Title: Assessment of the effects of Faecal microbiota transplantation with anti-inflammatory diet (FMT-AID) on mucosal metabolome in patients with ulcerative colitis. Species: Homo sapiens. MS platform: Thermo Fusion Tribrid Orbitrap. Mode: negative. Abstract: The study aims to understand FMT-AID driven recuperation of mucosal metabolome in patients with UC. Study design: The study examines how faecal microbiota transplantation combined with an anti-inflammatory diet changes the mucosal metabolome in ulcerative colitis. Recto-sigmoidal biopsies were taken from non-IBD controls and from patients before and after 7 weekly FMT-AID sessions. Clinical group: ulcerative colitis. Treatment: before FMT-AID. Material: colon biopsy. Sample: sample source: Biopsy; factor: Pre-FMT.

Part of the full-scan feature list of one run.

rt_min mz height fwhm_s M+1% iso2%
1.50 195.8057 2.2e4 12 - -
1.50 249.8661 1.7e4 30 - -
1.50 347.9110 1.6e4 30 - -
1.50 251.8631 1.5e4 30 - -
1.50 208.9739 1.3e4 12 - -
1.50 180.9208 1.2e4 12 - -
1.50 383.8876 1.1e4 39 - -
1.50 136.0403 7.6e3 14 - -
1.53 224.8270 2.2e4 34 - -
1.53 159.8600 1.8e4 53 - -
1.53 286.9706 1.4e4 16 - -
1.53 231.9995 1.0e4 28 - -
1.53 216.8895 1.0e4 27 - -
1.56 306.0768 4.5e4 18 - -
1.56 222.8300 1.9e4 30 - -
1.56 199.8102 1.7e4 30 - -
1.56 187.8737 1.6e4 28 - -
1.56 296.9996 7.4e3 14 - -
1.56 88.0403 7.2e3 12 - -
1.56 226.8241 6.9e3 18 - -
1.56 144.0302 6.3e3 20 - -
1.59 256.9966 4.1e4 48 - -
1.59 180.0667 3.4e4 14 - -
1.59 238.0255 2.9e4 11 - -
1.59 346.0561 2.0e4 23 - -
1.59 148.9621 1.6e4 20 - -
1.59 248.0543 1.5e4 9 - -
1.59 258.9937 1.5e4 44 - -
1.59 300.0258 1.2e4 16 - -
1.59 380.0036 1.0e4 16 - -
1.59 184.9387 1.0e4 11 - -
1.59 184.0616 8.2e3 16 - -
1.62 138.9333 8.4e4 18 - -
1.62 91.0129 3.3e4 14 - -
1.62 197.8383 3.1e4 16 - -
1.62 200.9038 1.8e4 20 - -
1.62 199.8360 1.5e4 21 - -
1.62 404.6552 1.3e4 11 - -
1.62 613.1408 1.2e4 23 - -
1.62 181.9175 1.2e4 34 - -
1.62 200.9233 9.7e3 16 - -
1.62 406.6522 8.7e3 14 - -
1.65 197.8026 3.8e4 25 - -
1.65 140.9303 3.0e4 20 - -
1.65 195.8404 2.5e4 14 - -
1.65 294.0292 1.6e4 27 - -
1.65 358.0081 1.2e4 12 - -
1.65 190.8751 1.0e4 12 - -
1.65 158.8466 9.9e3 28 - -
1.65 178.8788 9.6e3 16 - -
1.65 303.0019 9.4e3 12 - -
1.65 261.0730 9.3e3 9 - -
1.65 180.8596 7.9e3 16 - -
1.65 340.6838 7.6e3 11 - -
1.67 445.6756 3.6e4 18 - -
1.67 174.8872 3.6e4 28 - -
1.67 316.7074 2.5e4 12 - -
1.67 469.7129 1.8e4 18 - -
1.67 188.9076 1.6e4 28 - -
1.67 467.7158 1.6e4 18 - -
1.67 318.7045 1.4e4 25 - -
1.67 262.7646 1.2e4 32 - -
1.67 413.6503 1.2e4 14 - -
1.67 295.7363 9.1e3 12 - -
1.67 168.9490 8.2e3 14 - -
1.67 231.8539 7.8e3 9 - -
1.67 415.6473 7.7e3 11 - -
1.67 299.7306 7.0e3 9 - -
1.70 183.0160 8.9e4 16 - -
1.70 443.6785 8.3e4 20 - -
1.70 437.6877 5.5e4 20 - -
1.70 162.8422 3.4e4 21 - -
1.70 164.8395 3.2e4 14 - -
1.70 187.8738 3.2e4 14 - -
1.70 224.9799 2.8e4 11 - -
1.70 217.0831 2.5e4 16 - -
1.70 179.8421 2.3e4 28 - -
1.70 222.8861 2.3e4 18 - -
1.70 146.8667 2.2e4 16 - -
1.70 314.7103 1.5e4 23 - -
1.70 297.7334 1.4e4 30 - -
1.70 158.8928 1.4e4 21 - -
1.70 156.9158 1.3e4 23 - -
1.70 471.7099 1.1e4 16 - -
1.70 411.6533 1.1e4 12 - -
1.70 447.6726 1.1e4 12 - -
1.70 166.8347 1.0e4 12 - -
1.70 126.9049 1.0e4 16 - -
1.70 128.8813 1.0e4 21 - -
1.70 208.8454 8.1e3 9 - -
1.70 160.8436 7.2e3 14 - -
1.73 156.8955 9.5e4 20 - -
1.73 104.9537 4.5e4 32 - -
1.73 90.9941 2.9e4 27 - -
1.73 152.8837 2.6e4 18 - -
1.73 150.8866 2.5e4 18 - -
1.73 195.7816 2.5e4 16 - -
1.73 96.9220 2.4e4 23 - -
1.73 144.8696 2.3e4 16 - -
1.73 199.8735 1.5e4 23 - -
